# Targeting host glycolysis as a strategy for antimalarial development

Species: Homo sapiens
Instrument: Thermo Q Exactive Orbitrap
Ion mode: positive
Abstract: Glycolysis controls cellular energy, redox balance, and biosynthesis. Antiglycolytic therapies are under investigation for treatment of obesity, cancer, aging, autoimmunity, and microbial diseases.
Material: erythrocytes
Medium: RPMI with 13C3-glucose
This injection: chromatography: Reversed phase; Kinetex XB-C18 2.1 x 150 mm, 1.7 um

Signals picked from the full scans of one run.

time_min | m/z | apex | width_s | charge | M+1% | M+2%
1.04 | 92.026 | 2.1e5 | 4 | - | - | -
1.04 | 190.989 | 2.1e5 | 3 | - | - | -
1.04 | 101.532 | 1.9e5 | 5 | - | - | -
1.04 | 309.974 | 1.9e5 | 4 | - | - | -
1.04 | 108.558 | 1.9e5 | 3 | - | - | -
1.04 | 119.019 | 1.8e5 | 3 | - | - | -
1.04 | 89.546 | 1.8e5 | 3 | - | - | -
1.04 | 268.948 | 1.8e5 | 3 | - | - | -
1.04 | 125.012 | 1.7e5 | 3 | - | - | -
1.04 | 200.041 | 1.7e5 | 9 | - | - | -
1.04 | 234.181 | 1.7e5 | 3 | - | - | -
1.04 | 287.959 | 1.7e5 | 3 | - | - | -
1.04 | 286.026 | 1.7e5 | 3 | - | - | -
1.04 | 154.005 | 1.6e5 | 3 | - | - | -
1.04 | 171.044 | 1.6e5 | 3 | - | - | -
1.04 | 160.028 | 1.5e5 | 3 | - | - | -
1.04 | 103.051 | 1.5e5 | 7 | - | - | -
1.04 | 193.083 | 1.5e5 | 6 | - | - | -
1.04 | 115.012 | 1.5e5 | 4 | - | - | -
1.04 | 162.974 | 1.4e5 | 5 | - | - | -
1.04 | 147.025 | 1.4e5 | 3 | - | - | -
1.04 | 66.020 | 1.3e5 | 3 | - | - | -
1.04 | 245.995 | 1.3e5 | 3 | - | - | -
1.04 | 231.971 | 1.1e5 | 3 | - | - | -
1.05 | 96.535 | 2.0e5 | 5 | - | - | -
1.05 | 288.956 | 1.6e5 | 4 | - | - | -
1.05 | 199.093 | 1.2e5 | 3 | - | - | -
1.06 | 172.181 | 1.5e5 | 6 | - | - | -
1.07 | 123.595 | 2.0e5 | 5 | - | - | -
1.07 | 173.078 | 1.8e5 | 10 | - | - | -
1.07 | 102.999 | 1.4e5 | 6 | - | - | -
1.07 | 185.115 | 1.4e5 | 6 | - | - | -
1.07 | 204.220 | 1.3e5 | 3 | - | - | -
1.08 | 223.054 | 1.7e5 | 3 | - | - | -
1.08 | 213.146 | 1.5e5 | 5 | - | - | -
1.08 | 161.129 | 1.1e5 | 4 | - | - | -
1.08 | 265.112 | 1.0e5 | 3 | - | - | -
1.08 | 245.234 | 9.9e4 | 4 | - | - | -
1.09 | 129.052 | 1.9e5 | 9 | - | - | -
1.09 | 111.040 | 1.9e5 | 7 | - | - | -
1.09 | 476.907 | 1.5e5 | 3 | - | - | -
1.09 | 622.835 | 1.2e5 | 3 | - | - | -
1.10 | 185.042 | 2.2e5 | 6 | - | - | -
1.10 | 238.903 | 2.0e5 | 3 | - | - | -
1.10 | 812.752 | 2.0e5 | 3 | - | - | -
1.10 | 796.778 | 1.9e5 | 3 | - | - | -
1.10 | 628.855 | 1.9e5 | 3 | - | - | -
1.10 | 309.203 | 1.6e5 | 5 | - | - | -
1.10 | 390.851 | 1.5e5 | 3 | - | - | -
1.10 | 220.935 | 1.5e5 | 3 | - | - | -
1.10 | 526.826 | 1.4e5 | 3 | - | - | -
1.10 | 510.852 | 1.4e5 | 3 | - | - | -
1.10 | 165.089 | 9.0e4 | 3 | - | - | -
1.11 | 188.052 | 2.1e5 | 6 | - | - | -
1.11 | 650.849 | 2.0e5 | 3 | - | - | -
1.11 | 692.752 | 1.6e5 | 3 | - | - | -
1.11 | 760.739 | 1.6e5 | 3 | - | - | -
1.11 | 106.027 | 1.6e5 | 5 | - | - | -
1.11 | 343.025 | 1.5e5 | 4 | - | - | -
1.11 | 474.813 | 1.4e5 | 3 | - | - | -
1.11 | 718.837 | 1.4e5 | 3 | - | - | -
1.11 | 167.079 | 1.2e5 | 4 | - | - | -
1.11 | 137.069 | 1.1e5 | 5 | - | - | -
1.11 | 187.073 | 1.1e5 | 3 | - | - | -
1.11 | 181.095 | 1.0e5 | 3 | - | - | -
1.12 | 532.847 | 2.2e5 | 4 | - | - | -
1.12 | 886.759 | 2.2e5 | 4 | - | - | -
1.12 | 802.799 | 2.1e5 | 4 | - | - | -
1.12 | 294.939 | 1.8e5 | 3 | - | - | -
1.12 | 752.784 | 1.7e5 | 4 | - | - | -
1.12 | 600.834 | 1.7e5 | 3 | - | - | -
1.12 | 498.901 | 1.4e5 | 3 | - | - | -
1.12 | 183.074 | 1.2e5 | 4 | - | - | -
1.12 | 262.896 | 9.7e4 | 3 | - | - | -
1.13 | 244.930 | 1.6e5 | 3 | - | - | -
1.13 | 171.053 | 1.5e5 | 5 | - | - | -
1.13 | 360.957 | 1.3e5 | 3 | - | - | -
1.14 | 135.003 | 1.8e5 | 5 | - | - | -
1.14 | 430.818 | 1.4e5 | 3 | - | - | -
1.16 | 178.059 | 2.2e5 | 6 | - | - | -
1.16 | 429.240 | 1.5e5 | 5 | - | - | -
1.16 | 229.120 | 1.3e5 | 5 | - | - | -
1.26 | 243.053 | 2.0e5 | 4 | - | - | -
1.27 | 170.042 | 1.7e5 | 6 | - | - | -
1.28 | 370.031 | 2.1e5 | 6 | - | - | -
1.28 | 301.041 | 2.0e5 | 3 | - | - | -
1.29 | 280.062 | 1.4e5 | 4 | - | - | -
1.30 | 146.165 | 2.0e5 | 4 | - | - | -
1.30 | 217.105 | 1.7e5 | 9 | - | - | -
1.32 | 240.556 | 2.1e5 | 6 | - | - | -
1.32 | 346.047 | 1.4e5 | 6 | - | - | -
1.33 | 129.103 | 1.7e5 | 3 | - | - | -
1.33 | 126.022 | 1.6e5 | 4 | - | - | -
1.35 | 105.981 | 1.9e5 | 6 | - | - | -
1.38 | 167.499 | 1.8e5 | 11 | - | - | -
1.41 | 301.141 | 1.7e5 | 20 | - | - | -
1.41 | 173.079 | 1.4e5 | 6 | - | - | -
1.42 | 152.952 | 1.9e5 | 13 | - | - | -
1.42 | 157.170 | 1.8e5 | 4 | - | - | -
1.42 | 155.991 | 1.7e5 | 9 | - | - | -
1.42 | 176.510 | 1.5e5 | 9 | - | - | -
1.42 | 126.494 | 1.3e5 | 5 | - | - | -
1.42 | 313.027 | 1.0e5 | 4 | - | - | -
1.42 | 390.064 | 1.0e5 | 6 | - | - | -
1.43 | 215.958 | 1.5e5 | 9 | - | - | -
1.43 | 69.046 | 1.3e5 | 3 | - | - | -
1.44 | 257.978 | 1.8e5 | 8 | - | - | -
1.44 | 219.048 | 1.8e5 | 11 | - | - | -
1.44 | 134.979 | 1.6e5 | 9 | - | - | -
1.44 | 236.973 | 1.3e5 | 3 | - | - | -
1.45 | 238.969 | 1.6e5 | 4 | - | - | -
1.46 | 254.964 | 1.6e5 | 8 | - | - | -
1.46 | 185.965 | 1.1e5 | 12 | - | - | -
1.47 | 247.963 | 1.0e5 | 4 | - | - | -
1.48 | 238.092 | 1.5e5 | 5 | - | - | -
1.53 | 173.078 | 2.0e5 | 5 | - | - | -
1.55 | 221.973 | 9.6e4 | 6 | - | - | -
1.56 | 418.059 | 9.2e4 | 6 | - | - | -
1.56 | 223.118 | 7.9e4 | 4 | - | - | -
1.57 | 340.046 | 2.0e5 | 4 | - | - | -
1.57 | 127.123 | 1.8e5 | 7 | - | - | -
1.57 | 360.083 | 7.0e4 | 4 | - | - | -
1.57 | 303.059 | 6.1e4 | 6 | - | - | -
1.58 | 239.162 | 2.0e5 | 4 | - | - | -
1.59 | 183.113 | 4.7e4 | 6 | - | - | -
1.60 | 134.956 | 1.8e5 | 8 | - | - | -
1.60 | 102.971 | 1.6e5 | 4 | - | - | -
1.60 | 217.957 | 1.4e5 | 4 | - | - | -
1.61 | 237.960 | 1.5e5 | 12 | - | - | -
1.61 | 145.988 | 7.3e4 | 4 | - | - | -
1.61 | 155.143 | 5.0e4 | 4 | - | - | -
1.62 | 236.975 | 8.9e4 | 8 | - | - | -
1.62 | 149.091 | 5.5e4 | 5 | - | - | -
1.63 | 219.973 | 2.0e5 | 6 | - | - | -
1.63 | 665.118 | 9.2e4 | 8 | - | - | -
1.63 | 119.050 | 7.7e4 | 4 | - | - | -
1.63 | 348.044 | 7.3e4 | 7 | - | - | -
1.65 | 350.102 | 1.9e5 | 6 | - | - | -
1.66 | 327.064 | 1.5e5 | 5 | - | - | -
1.66 | 362.010 | 1.4e5 | 8 | - | - | -
1.66 | 262.128 | 1.2e5 | 5 | - | - | -
1.66 | 133.101 | 8.5e4 | 9 | - | - | -
1.66 | 655.153 | 7.0e4 | 7 | - | - | -
1.67 | 196.957 | 2.0e5 | 16 | - | - | -
1.67 | 361.002 | 1.8e5 | 4 | - | - | -
1.67 | 68.352 | 1.7e5 | 3 | - | - | -
1.68 | 669.092 | 1.8e5 | 4 | - | - | -
1.68 | 267.970 | 1.8e5 | 6 | - | - | -
1.68 | 324.413 | 1.7e5 | 6 | - | - | -
1.68 | 113.009 | 1.4e5 | 4 | - | - | -
1.68 | 116.017 | 1.4e5 | 4 | - | - | -
1.68 | 597.218 | 1.4e5 | 3 | - | - | -
1.68 | 207.000 | 8.4e4 | 3 | - | - | -
1.68 | 440.023 | 8.2e4 | 5 | - | - | -
1.69 | 81.029 | 2.1e5 | 4 | - | - | -
1.69 | 451.034 | 1.7e5 | 4 | - | - | -
1.69 | 193.002 | 9.1e4 | 6 | - | - | -
1.69 | 311.996 | 8.0e4 | 3 | - | - | -
1.69 | 148.097 | 5.9e4 | 7 | - | - | -
1.70 | 188.023 | 1.3e5 | 4 | - | - | -
1.70 | 158.118 | 6.0e4 | 6 | - | - | -
1.70 | 213.959 | 5.7e4 | 15 | - | - | -
1.70 | 230.983 | 5.0e4 | 6 | - | - | -
1.71 | 85.066 | 1.9e5 | 4 | - | - | -
1.71 | 258.960 | 1.4e5 | 3 | - | - | -
1.71 | 65.002 | 7.7e4 | 9 | - | - | -
1.71 | 124.517 | 6.1e4 | 3 | - | - | -
1.72 | 251.185 | 1.5e5 | 15 | - | - | -
1.72 | 355.070 | 5.9e4 | 9 | - | - | -
1.73 | 627.174 | 1.8e5 | 4 | - | - | -
1.73 | 113.035 | 1.6e5 | 6 | - | - | -
1.73 | 79.054 | 1.5e5 | 4 | - | - | -
1.73 | 156.077 | 5.7e4 | 8 | - | - | -
1.73 | 363.253 | 4.6e4 | 6 | - | - | -
1.74 | 175.108 | 1.4e5 | 13 | - | - | -
1.75 | 155.143 | 9.9e4 | 6 | - | - | -
1.75 | 146.996 | 5.3e4 | 9 | - | - | -
1.76 | 470.144 | 2.0e5 | 6 | - | - | -
1.76 | 277.062 | 1.7e5 | 7 | - | - | -
1.76 | 134.106 | 1.6e5 | 11 | - | - | -
1.76 | 110.020 | 1.2e5 | 8 | - | - | -
1.77 | 170.096 | 1.3e5 | 13 | - | - | -
1.77 | 209.964 | 1.1e5 | 11 | - | - | -
1.77 | 162.968 | 6.2e4 | 3 | - | - | -
1.77 | 134.956 | 5.6e4 | 5 | - | - | -
1.77 | 185.117 | 4.6e4 | 6 | - | - | -
1.78 | 188.115 | 1.1e5 | 4 | - | - | -
1.78 | 193.159 | 6.0e4 | 9 | - | - | -
1.78 | 145.104 | 5.6e4 | 8 | - | - | -
1.79 | 340.046 | 1.2e5 | 4 | - | - | -
1.79 | 149.045 | 6.7e4 | 7 | - | - | -
1.79 | 171.113 | 6.3e4 | 10 | - | - | -
1.79 | 251.201 | 4.7e4 | 3 | - | - | -
1.80 | 349.073 | 1.6e5 | 9 | - | - | -
1.80 | 75.058 | 8.5e4 | 6 | - | - | -
1.80 | 138.000 | 6.6e4 | 6 | - | - | -
1.80 | 131.086 | 5.3e4 | 4 | - | - | -
1.80 | 137.079 | 5.2e4 | 5 | - | - | -
1.81 | 173.078 | 1.8e5 | 6 | - | - | -
1.81 | 119.050 | 1.0e5 | 8 | - | - | -
